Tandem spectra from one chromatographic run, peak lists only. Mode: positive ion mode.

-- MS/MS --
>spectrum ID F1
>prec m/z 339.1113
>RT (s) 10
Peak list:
337.106 ... 999,
258.965 ... 196,
105.033 ... 75,
290.899 ... 62,
215.025 ... 48,
233.969 ... 43,
269.922 ... 37,
163.072 ... 35,
296.917 ... 35,
339.111 ... 35,
276.977 ... 35,
240.953 ... 32,
270.924 ... 29,
326.927 ... 28,
230.931 ... 25,
179.002 ... 25

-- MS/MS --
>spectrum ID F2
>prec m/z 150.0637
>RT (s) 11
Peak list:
105.035 ... 999,
95.050 ... 378,
77.038 ... 230,
106.038 ... 72,
150.064 ... 60,
97.007 ... 49

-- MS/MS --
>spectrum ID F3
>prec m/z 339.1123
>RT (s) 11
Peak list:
337.105 ... 999,
105.033 ... 170,
163.074 ... 97,
258.964 ... 92,
308.907 ... 88,
198.999 ... 57,
215.025 ... 42,
295.920 ... 42,
233.968 ... 41,
290.896 ... 35,
337.202 ... 33,
248.945 ... 29,
288.891 ... 28

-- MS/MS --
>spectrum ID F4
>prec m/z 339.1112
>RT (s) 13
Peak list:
337.105 ... 999,
105.034 ... 120,
258.963 ... 95,
163.077 ... 70,
339.116 ... 49,
308.904 ... 42,
276.978 ... 41,
290.898 ... 36,
215.025 ... 34,
295.922 ... 33,
253.939 ... 31,
149.061 ... 31,
179.005 ... 28,
314.927 ... 27,
258.911 ... 25

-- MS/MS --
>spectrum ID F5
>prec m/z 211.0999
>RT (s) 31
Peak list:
105.034 ... 999,
149.061 ... 570,
121.077 ... 213,
209.129 ... 199,
147.093 ... 192,
133.075 ... 157,
95.050 ... 142,
151.086 ... 128,
159.094 ... 124,
164.107 ... 115,
163.122 ... 115,
149.108 ... 112,
193.135 ... 109,
137.071 ... 97,
145.076 ... 95,
165.104 ... 87,
126.057 ... 84,
193.103 ... 82,
109.075 ... 82,
152.094 ... 81,
167.078 ... 81,
135.091 ... 81,
137.107 ... 80,
121.041 ... 80,
163.087 ... 74,
175.122 ... 73,
191.083 ... 72,
177.102 ... 71

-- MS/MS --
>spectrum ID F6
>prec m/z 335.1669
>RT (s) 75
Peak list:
335.167 ... 999,
149.059 ... 974,
150.063 ... 717,
105.033 ... 342,
144.102 ... 322,
175.085 ... 284,
158.060 ... 144,
130.067 ... 109,
106.038 ... 109,
294.917 ... 109,
221.091 ... 98,
250.939 ... 94,
157.077 ... 93,
132.042 ... 85,
86.094 ... 83,
258.962 ... 76,
139.040 ... 73,
130.084 ... 70,
120.078 ... 69,
84.080 ... 61,
176.091 ... 60,
215.019 ... 56,
151.066 ... 53,
207.057 ... 51,
158.082 ... 51,
204.066 ... 50,
231.057 ... 49,
176.072 ... 48

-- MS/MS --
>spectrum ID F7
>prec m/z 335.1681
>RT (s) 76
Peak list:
335.166 ... 999,
149.060 ... 595,
150.062 ... 585,
105.033 ... 260,
175.087 ... 207,
144.101 ... 181,
106.035 ... 104,
158.062 ... 96,
221.092 ... 96,
130.063 ... 66,
217.080 ... 64,
333.139 ... 61,
132.044 ... 60,
312.927 ... 60,
197.012 ... 56,
157.077 ... 55,
258.966 ... 48,
215.019 ... 46,
333.171 ... 44,
127.039 ... 43,
294.922 ... 41,
166.087 ... 40,
232.925 ... 39,
316.172 ... 38,
275.136 ... 35,
159.064 ... 35,
86.097 ... 35,
151.063 ... 34

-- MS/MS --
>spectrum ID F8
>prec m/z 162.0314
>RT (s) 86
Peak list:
116.049 ... 999,
144.044 ... 567,
134.060 ... 336,
89.038 ... 278,
117.055 ... 146,
107.048 ... 135,
105.037 ... 125,
95.051 ... 119,
77.038 ... 113,
91.053 ... 102,
133.052 ... 97,
141.023 ... 82,
106.064 ... 65,
139.031 ... 60,
145.049 ... 48,
132.079 ... 46,
146.058 ... 45

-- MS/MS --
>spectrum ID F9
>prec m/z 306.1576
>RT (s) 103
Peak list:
306.160 ... 999,
282.026 ... 545,
162.054 ... 225,
256.049 ... 223,
264.017 ... 223,
238.037 ... 191,
228.053 ... 137,
254.032 ... 131,
202.015 ... 104,
210.044 ... 104,
220.031 ... 93,
217.072 ... 92,
192.029 ... 88,
283.031 ... 84,
300.040 ... 77,
137.058 ... 76,
236.018 ... 76,
138.059 ... 75,
130.063 ... 72,
188.070 ... 69,
217.036 ... 59,
181.047 ... 57,
246.007 ... 56,
146.059 ... 53,
215.017 ... 53,
235.051 ... 47,
304.156 ... 45,
133.080 ... 44

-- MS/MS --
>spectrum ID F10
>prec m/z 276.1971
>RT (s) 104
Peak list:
234.951 ... 999,
252.961 ... 266,
216.939 ... 202,
169.074 ... 193,
236.949 ... 119,
235.953 ... 105,
140.140 ... 86,
215.081 ... 86,
144.080 ... 64,
185.073 ... 62,
202.084 ... 61,
162.053 ... 54,
170.055 ... 52,
198.928 ... 50,
230.059 ... 49,
146.061 ... 48,
184.076 ... 46,
188.068 ... 46,
110.068 ... 40,
181.040 ... 40,
156.081 ... 39,
276.196 ... 39,
105.032 ... 39,
158.929 ... 38,
166.085 ... 38,
215.022 ... 38,
217.942 ... 38,
170.078 ... 37

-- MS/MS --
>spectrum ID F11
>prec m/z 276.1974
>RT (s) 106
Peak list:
234.950 ... 999,
252.961 ... 320,
216.941 ... 166,
140.141 ... 95,
169.074 ... 92,
198.927 ... 87,
235.949 ... 85,
276.194 ... 75,
156.078 ... 68,
213.063 ... 54,
170.059 ... 49,
215.076 ... 47,
84.961 ... 47,
158.927 ... 45,
236.948 ... 44,
215.065 ... 41,
215.021 ... 40,
161.062 ... 39,
245.089 ... 37,
253.957 ... 36,
144.080 ... 35,
107.050 ... 34,
130.063 ... 34,
84.082 ... 34,
188.069 ... 32,
162.054 ... 32,
175.085 ... 32,
217.101 ... 29

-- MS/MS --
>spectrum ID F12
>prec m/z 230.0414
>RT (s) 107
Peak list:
158.095 ... 999,
105.033 ... 555,
143.073 ... 441,
168.079 ... 400,
144.079 ... 328,
149.059 ... 320,
169.084 ... 245,
156.081 ... 227,
157.087 ... 184,
159.099 ... 179,
154.064 ... 177,
130.064 ... 173,
215.025 ... 143,
212.038 ... 118,
146.060 ... 116,
103.054 ... 85,
167.070 ... 83,
145.083 ... 66,
141.068 ... 63,
181.019 ... 62,
117.059 ... 59,
178.997 ... 56,
70.064 ... 55,
132.080 ... 55,
181.040 ... 55,
169.050 ... 53,
162.051 ... 52,
172.071 ... 52

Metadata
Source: Homo sapiens
Instrument: impact
Sample: material: Urine; method: C18 RP-UHPLC, positive mode, Bruker Maxis Impact
Study: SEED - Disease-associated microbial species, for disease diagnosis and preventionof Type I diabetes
